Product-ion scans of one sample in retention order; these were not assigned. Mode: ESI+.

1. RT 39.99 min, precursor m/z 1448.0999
# large, above 50% of base peak
690.5526,758.5848
# medium, 10-50%
704.6111,716.6320,772.5929
# small, below 10%
732.6102,759.6033,873.7362,941.6942,1389.0707

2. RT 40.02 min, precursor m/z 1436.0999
# large, above 50% of base peak
690.5863,746.5920
# medium, 10-50%
704.6685,760.6458
# small, below 10%
716.5909,720.6921,732.7113,873.7635,929.6772,1377.1143

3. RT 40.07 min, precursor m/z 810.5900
# large, above 50% of base peak
184.0121
# medium, 10-50%
184.9810
# small, below 10%
185.9978,506.3314,528.2706,625.6603,669.6392

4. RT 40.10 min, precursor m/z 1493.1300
# large, above 50% of base peak
746.5924,747.5800
# medium, 10-50%
760.5899,761.6155
# small, below 10%
733.6034,772.6028,773.5771,929.6467,930.6627,1434.0907

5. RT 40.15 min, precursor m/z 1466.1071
# large, above 50% of base peak
720.6108,746.5981
# medium, 10-50%
734.6208,760.6232
# small, below 10%
733.6644,747.5696,759.6027,903.7721,929.7902,1407.0902

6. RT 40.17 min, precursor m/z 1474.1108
# large, above 50% of base peak
690.5830,784.6348
# medium, 10-50%
716.5889,758.6083,798.6674
# small, below 10%
704.5965,772.6216,783.6560,967.6765,1415.1140

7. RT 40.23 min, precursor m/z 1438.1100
# large, above 50% of base peak
691.6012,692.5745,746.6257,747.5981,748.5994
# medium, 10-50%
690.6445,705.6135,706.5726,732.5913,1378.9939

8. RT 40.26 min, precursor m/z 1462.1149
# large, above 50% of base peak
716.5892,746.6027,772.6176
# medium, 10-50%
690.5877,730.5321,760.6383
# small, below 10%
704.6813,786.7262,929.8126,1403.1300

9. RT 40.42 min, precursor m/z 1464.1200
# large, above 50% of base peak
692.6113,717.6275,718.6299,732.6203,746.6241,747.6075
# medium, 10-50%
716.6109,748.6021,758.5965,772.6377

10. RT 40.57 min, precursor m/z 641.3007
# large, above 50% of base peak
267.2179,624.2083
# medium, 10-50%
339.9901,585.4402
# small, below 10%
249.2338,529.4894,570.5250,584.4860,622.5031,625.1674

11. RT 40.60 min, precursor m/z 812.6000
# large, above 50% of base peak
184.0015
# medium, 10-50%
184.9725,627.5381,753.4797
# small, below 10%
185.9976,671.4859,725.5805,769.5066,794.6953,812.5973

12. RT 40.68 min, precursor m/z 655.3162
# large, above 50% of base peak
281.2832,638.3297
# medium, 10-50%
340.0080,637.5116
# small, below 10%
263.2631,509.5504,531.5195,598.4479,599.4047,639.0182

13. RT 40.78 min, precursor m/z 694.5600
# large, above 50% of base peak
184.0293
# medium, 10-50%
185.0139,186.0174,638.4642
# small, below 10%
233.2446,234.1447,235.1513,582.4551,637.4578

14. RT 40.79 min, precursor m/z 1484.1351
# large, above 50% of base peak
692.5797,792.6290
# medium, 10-50%
717.5938,718.5973,766.6052,767.5974,768.6346,806.6572,1425.1047
# small, below 10%
706.6233

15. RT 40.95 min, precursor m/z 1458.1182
# large, above 50% of base peak
692.5928,766.6149
# medium, 10-50%
780.6257
# small, below 10%
706.6654,716.5638,742.6343,767.6061,875.7467,949.6753,1399.0986

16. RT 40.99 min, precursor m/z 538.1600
# large, above 50% of base peak
521.1092
# medium, 10-50%
281.0229,282.9974,505.1174,520.0178
# small, below 10%
282.0203,504.1049,521.7094

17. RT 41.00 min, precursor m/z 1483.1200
# large, above 50% of base peak
716.5687,717.5740,766.5787,767.6035
# medium, 10-50%
730.6750,731.5974,781.6963,792.6082,793.7036,1424.1670

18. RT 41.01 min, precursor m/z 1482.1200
# large, above 50% of base peak
716.5878,766.6151
# medium, 10-50%
780.6405,792.6294
# small, below 10%
690.5715,692.6209,730.6132,899.6891,949.6943,1423.2131

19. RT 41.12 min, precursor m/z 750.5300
# large, above 50% of base peak
364.2833,365.2630
# medium, 10-50%
366.2590,385.2702,386.2635,387.2665,732.5488
# small, below 10%
267.2593,609.5363,731.6294

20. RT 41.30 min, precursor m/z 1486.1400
# large, above 50% of base peak
693.6804,718.6034,719.6248,720.6213,766.5930,767.6282,768.6582,793.6348
# medium, 10-50%
692.6394,794.7174

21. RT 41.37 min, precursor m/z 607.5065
# large, above 50% of base peak
551.3636
# medium, 10-50%
279.2343,495.2806
# small, below 10%
261.2733,267.2050,277.2378,279.8594,309.1971,552.4116,589.5312

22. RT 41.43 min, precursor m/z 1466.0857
# large, above 50% of base peak
718.5978,719.5991,720.6886,746.6149,747.6005
# medium, 10-50%
692.6249,693.6327,733.6249,748.6143,774.6627

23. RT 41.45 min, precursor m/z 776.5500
# large, above 50% of base peak
390.3010,391.2736,392.2823
# medium, 10-50%
385.2849,386.2764,387.2704,758.5829
# small, below 10%
184.0335,591.5844,635.5377

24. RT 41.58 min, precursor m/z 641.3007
# large, above 50% of base peak
267.2172,585.4363,624.2100
# medium, 10-50%
339.9770
# small, below 10%
249.1934,303.2022,529.4003,570.5694,584.3475,622.8145

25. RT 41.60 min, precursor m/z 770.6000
# large, above 50% of base peak
184.0269,727.4951
# medium, 10-50%
185.0153,629.5287,647.5413
# small, below 10%
186.0222,386.2345,487.3138,505.2626,728.2560

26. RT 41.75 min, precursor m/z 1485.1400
# large, above 50% of base peak
718.6033,719.6829,766.5916,767.6036,768.6265,769.6222
# medium, 10-50%
692.6024,716.6902,717.6046,742.6281

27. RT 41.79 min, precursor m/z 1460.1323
# large, above 50% of base peak
718.5923,742.5992
# medium, 10-50%
692.6063,732.5958,744.6271,756.5959,768.6301
# small, below 10%
716.5983,782.6372,1401.1060

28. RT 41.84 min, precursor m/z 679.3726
# large, above 50% of base peak
323.3433,662.3913
# medium, 10-50%
305.3158,322.0439,623.4374,661.5604
# small, below 10%
184.0974,209.2233,324.2779,567.5025

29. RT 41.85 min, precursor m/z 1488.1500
# large, above 50% of base peak
718.6605,719.6389,720.6401,768.6123,769.6508,770.6456
# medium, 10-50%
742.6643,744.5878,746.6236,772.6400

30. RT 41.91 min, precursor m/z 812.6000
# large, above 50% of base peak
184.0021
# medium, 10-50%
184.9876,627.5347
# small, below 10%
185.9719,207.9665,605.6398,671.5352,725.6085,753.5106,769.5527

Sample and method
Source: Homo sapiens
Acquired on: LTQ Orbitrap Velos
Preparation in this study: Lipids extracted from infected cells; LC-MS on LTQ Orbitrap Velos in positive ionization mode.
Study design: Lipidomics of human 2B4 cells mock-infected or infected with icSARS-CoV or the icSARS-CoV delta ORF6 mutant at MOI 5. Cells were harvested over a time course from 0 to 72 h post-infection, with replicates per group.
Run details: method: lipidomics, positive ionization, LTQ Orbitrap Velos; material: cells; time: 60 h post-infection; treatment: mock infection; dose: MOI 5; strain: 2B4
Project: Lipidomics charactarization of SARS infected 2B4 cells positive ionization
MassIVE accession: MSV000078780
